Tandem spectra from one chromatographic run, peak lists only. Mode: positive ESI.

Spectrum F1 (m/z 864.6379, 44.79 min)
847.862,1.000
846.958,0.128
845.947,0.030
805.943,0.055
722.781,0.023
665.630,0.040
637.671,0.030
559.670,0.040
531.474,0.044
515.541,0.144
487.432,0.135
485.473,0.066
471.427,0.022
427.515,0.024
425.456,0.029
381.467,0.026
359.400,0.029
228.077,0.137

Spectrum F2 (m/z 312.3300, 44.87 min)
293.845,0.388
276.336,0.350
263.180,0.173
240.298,0.209
237.298,1.000
221.095,0.178
219.278,0.597
215.227,0.199

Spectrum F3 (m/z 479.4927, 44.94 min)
470.514,0.019
463.556,0.020
461.541,0.609
447.693,0.029
437.365,0.018
434.531,0.350
423.459,0.082
422.465,0.023
421.493,0.042
404.684,0.032
379.662,0.022
353.349,0.017
341.900,0.023
209.268,0.014
151.191,0.032
140.125,1.000
138.935,0.022
123.156,0.022

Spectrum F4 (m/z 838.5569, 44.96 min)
827.263,0.257
821.886,0.449
820.774,1.000
819.630,0.148
804.633,0.154
802.814,0.214
780.924,0.160
779.841,0.747
778.835,0.290
764.801,0.156
762.857,0.151
761.803,0.186
751.593,0.151
708.692,0.203
694.785,0.162
653.691,0.939
578.607,0.133
572.763,0.192

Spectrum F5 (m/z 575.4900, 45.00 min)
558.642,0.217
557.711,1.000
556.756,0.139
543.831,0.060
539.798,0.110
519.388,0.155
517.746,0.291
515.822,0.089
501.779,0.057
500.711,0.057
285.021,0.116
266.329,0.119
262.905,0.083
235.255,0.059
151.180,0.062
135.170,0.083
131.043,0.062
121.106,0.061

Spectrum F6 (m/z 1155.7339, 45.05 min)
1138.907,0.407
1137.877,1.000
1131.297,0.487
1121.394,0.315
1112.001,0.353
1092.915,0.356
996.970,0.268
986.704,0.583
969.059,0.291
904.808,0.539
837.665,0.360
833.877,0.417
815.781,0.453
799.552,0.455
778.978,0.828
722.628,0.291
557.534,0.282
509.165,0.963

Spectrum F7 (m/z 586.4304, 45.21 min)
577.935,0.063
569.617,1.000
568.719,0.690
567.830,0.351
567.031,0.077
556.596,0.071
554.831,0.143
551.673,0.181
550.964,0.140
540.716,0.085
530.571,0.187
528.367,0.090
526.462,0.154
523.825,0.168
510.708,0.066
474.650,0.085
441.058,0.064
320.328,0.354

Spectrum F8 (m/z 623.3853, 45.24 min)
623.385,0.016
567.323,0.233
511.261,1.000
455.198,0.593
399.135,0.092

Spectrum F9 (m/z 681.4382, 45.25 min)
596.988,0.026
569.454,0.110
547.471,0.079
457.079,0.023
440.767,0.024
406.997,0.024
341.326,0.039
318.234,0.025
309.278,0.048
253.215,0.048
228.204,0.039
227.997,0.023
227.200,0.125
185.077,0.108
184.073,1.000
134.982,0.138
95.083,0.025

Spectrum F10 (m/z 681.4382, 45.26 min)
664.693,0.084
663.714,0.373
662.723,0.109
645.766,0.044
635.776,0.115
625.576,0.062
624.629,0.050
623.631,0.081
618.823,0.072
617.658,0.048
605.729,0.075
599.762,0.038
569.614,1.000
424.480,0.214
423.408,0.078
416.282,0.040
227.259,0.166
184.093,0.435

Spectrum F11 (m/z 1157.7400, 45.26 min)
1079.376,0.014
1054.222,0.011
978.715,0.011
326.234,0.011
284.266,0.129
283.263,0.297
258.026,0.011
256.235,0.333
255.231,1.000
237.023,0.011
228.204,0.082
227.200,0.352
155.069,0.013
133.086,0.014
125.060,0.012
111.045,0.019
106.906,0.014
99.044,0.032

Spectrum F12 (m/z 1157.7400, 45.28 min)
1141.096,0.261
1139.969,0.067
915.033,0.027
913.857,0.045
886.929,0.073
741.102,0.027
630.723,0.025
626.187,0.044
585.582,0.031
559.685,0.028
542.648,0.030
387.244,0.036
300.351,0.031
299.295,0.043
284.978,0.045
284.324,0.241
256.247,0.485
255.270,1.000

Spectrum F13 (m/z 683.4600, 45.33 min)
666.735,0.617
665.722,1.000
664.691,0.372
651.079,0.205
637.680,0.267
627.762,0.149
625.750,0.507
624.794,0.461
623.626,0.264
620.789,0.184
619.845,0.225
607.878,0.207
571.714,0.375
570.736,0.780
569.994,0.155
552.847,0.760
541.802,0.155
399.447,0.175

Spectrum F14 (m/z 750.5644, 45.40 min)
733.720,0.030
732.686,0.199
707.700,0.033
692.754,0.029
691.666,0.234
690.876,0.013
652.899,0.011
609.778,0.147
567.643,0.039
565.667,0.013
504.536,0.021
497.443,0.014
496.489,1.000
478.471,0.395
392.447,0.012
391.442,0.027
390.407,0.291
184.162,0.599

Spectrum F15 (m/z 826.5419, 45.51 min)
808.876,1.000
800.441,0.155
792.802,0.285
782.783,0.134
778.189,0.201
767.736,0.513
766.553,0.120
755.432,0.210
751.114,0.159
747.020,0.220
726.648,0.123
641.733,0.254
626.667,0.256
620.684,0.122
608.154,0.207
574.861,0.144
546.499,0.127
412.483,0.185

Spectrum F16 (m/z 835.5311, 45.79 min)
818.728,0.481
817.789,1.000
803.729,0.325
799.904,0.328
776.833,0.450
775.888,0.253
761.684,0.232
750.785,0.542
748.736,0.596
650.841,0.267
646.256,0.217
581.542,0.540
575.731,0.692
553.561,0.431
499.449,0.644
473.465,0.314
356.183,0.224
355.155,0.288

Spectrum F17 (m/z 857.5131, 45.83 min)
621.478,0.013
615.717,0.088
603.606,0.014
597.704,0.650
576.324,0.022
575.675,0.483
441.397,0.016
283.765,0.126
283.105,1.000
265.087,0.023

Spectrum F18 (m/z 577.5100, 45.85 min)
503.614,0.125
502.656,0.500
322.392,0.554
321.394,0.379
294.343,0.135
293.365,0.155
266.326,1.000
265.326,0.980
248.314,0.194
238.278,0.733
237.286,0.777
220.274,0.155
219.259,0.171
163.192,0.114
149.145,0.157
137.122,0.106
136.122,0.111
135.118,0.243

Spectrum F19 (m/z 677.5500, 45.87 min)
186.078,0.119
185.077,0.271
184.073,1.000
125.000,0.023

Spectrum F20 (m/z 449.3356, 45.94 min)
433.371,0.296
421.716,0.220
417.692,0.340
402.689,0.129
392.426,0.134
333.716,0.140
309.376,0.211
291.109,0.153
289.299,0.117
267.061,0.184
177.222,0.164
151.082,0.490
125.137,0.179
123.129,1.000

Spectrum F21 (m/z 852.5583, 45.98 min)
835.972,0.333
834.843,1.000
811.802,0.462
794.982,0.395
792.802,0.407
768.255,0.275
767.459,0.870
741.935,0.296
710.815,0.409
709.203,0.303
677.725,0.356
658.557,0.295
576.050,0.475
472.293,0.279
427.203,0.500
413.116,0.272
325.356,0.380
199.124,0.262

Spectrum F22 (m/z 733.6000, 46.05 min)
716.780,0.058
715.859,0.137
715.157,0.066
709.482,0.057
697.622,0.077
675.773,0.548
657.640,0.171
622.050,0.046
618.011,0.079
592.718,0.441
549.728,0.064
548.814,0.228
545.787,0.049
496.573,0.071
495.530,0.079
379.441,0.044
185.108,0.125
184.110,1.000

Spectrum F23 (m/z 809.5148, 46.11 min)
800.913,0.164
792.811,0.483
791.799,0.880
774.716,0.184
764.297,0.353
751.668,0.296
750.824,0.407
697.938,0.245
678.597,0.190
668.715,0.455
650.636,0.189
649.719,0.159
626.705,0.337
624.693,1.000
517.563,0.167
502.603,0.180
311.383,0.208
184.163,0.879

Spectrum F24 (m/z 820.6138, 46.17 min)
804.545,0.040
803.856,1.000
803.092,0.196
801.908,0.022
621.665,0.017
593.631,0.028
559.582,0.014
515.606,0.096
487.485,0.066
482.397,0.061
481.541,0.022
471.426,0.017
460.429,0.018
459.495,0.015
443.506,0.018
409.425,0.014
338.417,0.016
227.980,0.151

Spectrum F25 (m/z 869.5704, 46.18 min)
673.630,0.207
587.847,0.194
312.298,0.751
311.294,0.912
283.017,0.508
230.764,0.177
227.203,0.221
223.007,0.150
206.883,0.210
184.073,1.000
172.141,0.431
171.137,0.995
132.174,0.132
122.988,0.161

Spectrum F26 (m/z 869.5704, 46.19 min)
851.983,1.000
851.371,0.165
843.134,0.153
837.930,0.146
836.018,0.143
794.658,0.195
772.139,0.202
757.843,0.174
756.872,0.136
728.964,0.136
684.966,0.276
633.556,0.153
631.722,0.134
609.765,0.247
567.055,0.136
444.427,0.140
303.139,0.278
256.318,0.146

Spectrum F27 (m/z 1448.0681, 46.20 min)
1402.953,0.235
1382.843,0.179
1374.547,0.237
1361.421,0.861
1298.069,0.781
1084.009,0.232
956.033,0.304
898.910,0.260
787.667,0.272
782.269,0.180
773.681,0.209
772.946,1.000
727.089,0.193
714.891,0.276
698.831,0.282
697.800,0.300
675.876,0.345
472.745,0.266

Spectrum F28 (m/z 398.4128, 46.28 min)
390.246,0.085
382.431,0.094
379.696,0.126
369.436,0.092
342.386,0.809
337.405,0.329
324.384,0.130
323.240,0.080
321.336,0.123
299.258,1.000
199.002,0.179
193.221,0.075
187.082,0.062
123.060,0.068
111.145,0.102

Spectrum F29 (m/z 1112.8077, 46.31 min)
283.263,0.992
255.232,0.227
227.201,1.000
155.070,0.026
133.086,0.022
111.044,0.022
99.044,0.024

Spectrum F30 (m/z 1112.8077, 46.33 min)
1095.949,0.180
1094.660,0.013
813.821,0.017
587.487,0.011
543.533,0.015
487.581,0.016
415.381,0.033
393.382,0.010
327.386,0.025
283.315,1.000
255.270,0.114
227.226,0.178

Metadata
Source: Homo sapiens
Instrument: LTQ Orbitrap Velos
Sample: material: primary human airway epithelial cells; treatment: icMERS-CoV infection; method: lipidomics LC-MS/MS positive mode, HSS T3 column, LTQ Orbitrap Velos; time: 0 h
Title: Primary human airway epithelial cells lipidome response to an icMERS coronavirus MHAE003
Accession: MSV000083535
